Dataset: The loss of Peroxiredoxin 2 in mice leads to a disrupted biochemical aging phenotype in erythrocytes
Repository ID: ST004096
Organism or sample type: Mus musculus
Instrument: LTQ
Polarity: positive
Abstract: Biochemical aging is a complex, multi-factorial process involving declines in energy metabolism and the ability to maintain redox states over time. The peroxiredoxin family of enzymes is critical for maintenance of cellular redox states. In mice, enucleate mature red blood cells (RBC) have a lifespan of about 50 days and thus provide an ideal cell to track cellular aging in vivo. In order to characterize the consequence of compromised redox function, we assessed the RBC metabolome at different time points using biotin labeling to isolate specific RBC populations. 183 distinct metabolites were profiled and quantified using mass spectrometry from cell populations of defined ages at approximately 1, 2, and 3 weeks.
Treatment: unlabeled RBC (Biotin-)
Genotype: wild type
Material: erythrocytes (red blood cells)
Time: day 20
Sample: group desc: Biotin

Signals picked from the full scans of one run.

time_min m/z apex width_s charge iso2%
5.47 546.3 4.2e5 1 1 -
5.47 507.4 3.4e5 2 1 15
5.47 528.2 2.2e5 2 1 -
5.47 551.5 1.7e5 2 1 25
5.47 382.3 1.6e5 2 - -
5.47 318.1 1.5e5 3 1 -
5.47 418.6 1.2e5 3 - -
5.47 468.1 1.2e5 5 - -
5.48 828.6 4.3e5 2 1 20
5.48 419.3 4.0e5 3 - -
5.48 370.2 2.2e5 1 1 -
5.48 850.4 1.7e5 1 1 -
5.48 831.7 1.2e5 2 - -
5.48 375.3 9.6e4 2 - -
5.48 307.1 1.3e6 2 1 -
5.48 470.2 6.9e5 1 1 -
5.48 323.4 4.6e5 2 - -
5.48 329.3 3.8e5 2 1 -
5.48 365.8 3.5e5 2 1 -
5.48 475.4 1.7e5 1 - -
5.49 469.5 1.8e5 2 - -
5.49 504.2 1.4e5 3 1 -
5.49 391.1 1.4e5 18 - -
5.49 101.2 1.0e5 45 - -
5.50 500.2 8.3e4 3 - -
5.50 302.1 8.5e4 2 - -
5.51 428.2 7.7e5 2 1 -
5.51 496.3 5.2e5 2 1 10
5.51 454.1 2.9e5 2 1 -
5.51 425.4 2.3e5 2 - -
5.51 433.4 2.1e5 3 1 24
5.51 518.3 2.0e5 2 - -
5.51 420.2 1.8e5 2 1 -
5.51 361.4 1.1e5 4 - -
5.51 472.3 9.8e4 4 - -
5.51 744.5 9.6e4 6 1 -
5.51 477.5 9.3e4 4 - -
5.53 362.0 4.0e5 3 1 -
5.53 722.2 3.3e5 4 1 -
5.53 345.2 1.4e5 2 - -
5.53 411.3 1.3e5 10 - -
5.53 367.4 1.2e5 3 1 -
5.53 484.2 1.1e5 2 - -
5.54 522.3 2.6e5 2 1 -
5.54 502.3 1.1e5 2 - -
5.54 856.5 9.2e4 3 1 -
5.54 530.2 8.9e5 1 1 6
5.54 480.2 3.7e5 2 1 18
5.54 417.3 2.8e5 2 - -
5.54 544.4 2.5e5 1 1 -
5.54 834.5 1.8e5 2 1 -
5.54 766.5 1.8e5 3 1 -
5.54 804.6 1.6e5 2 - -
5.54 752.3 1.5e5 4 1 -
5.54 805.6 1.4e5 2 - -
5.54 810.4 1.4e5 5 - -
5.54 833.6 1.3e5 3 - -
5.54 826.7 1.3e5 2 - -
5.54 332.1 1.1e5 1 - -
5.54 411.8 9.8e4 4 - -
5.54 813.5 8.6e4 5 - -
5.55 680.0 8.8e5 3 1 15
5.55 518.4 5.9e5 2 1 -
5.55 663.4 4.9e5 3 1 23
5.55 768.6 3.0e5 2 1 23
5.55 685.5 2.1e5 2 1 23
5.55 469.4 2.0e5 2 - -
5.55 816.5 1.8e5 2 1 29
5.55 828.5 1.5e5 2 1 26
5.55 832.3 1.1e5 4 - -
5.55 836.5 1.0e5 2 1 -
5.55 552.4 9.8e4 2 1 -
5.55 794.5 9.5e4 3 1 -
5.56 496.4 9.6e5 2 1 -
5.56 356.2 1.6e5 3 - -
5.56 243.2 1.2e5 2 - -
5.56 464.1 4.7e5 3 1 14
5.56 340.2 9.6e4 3 - -
5.56 336.2 9.2e4 2 - -
5.57 161.0 1.2e5 21 - -
5.57 442.1 2.5e6 2 1 6
5.57 447.3 5.0e5 2 1 -
5.57 484.0 1.1e5 2 1 -
5.57 346.1 1.1e5 3 1 -
5.58 522.4 1.4e5 2 - -
5.58 746.5 8.3e4 6 - -
5.60 735.5 4.8e5 7 - -
5.60 806.5 3.2e5 6 1 25
5.61 725.6 1.9e5 6 1 -
5.62 703.4 8.6e5 5 1 10
5.63 439.2 4.8e5 2 1 -
5.63 462.4 1.5e5 4 - -
5.64 456.2 4.0e6 2 1 5
5.64 461.4 5.2e5 2 1 -
5.64 497.9 8.3e4 2 1 -
5.65 734.5 1.2e6 7 - -
5.65 736.5 1.4e5 7 1 -
5.65 752.4 8.7e4 2 1 -
5.67 752.9 1.2e5 2 - -
5.67 330.1 8.8e4 2 - -
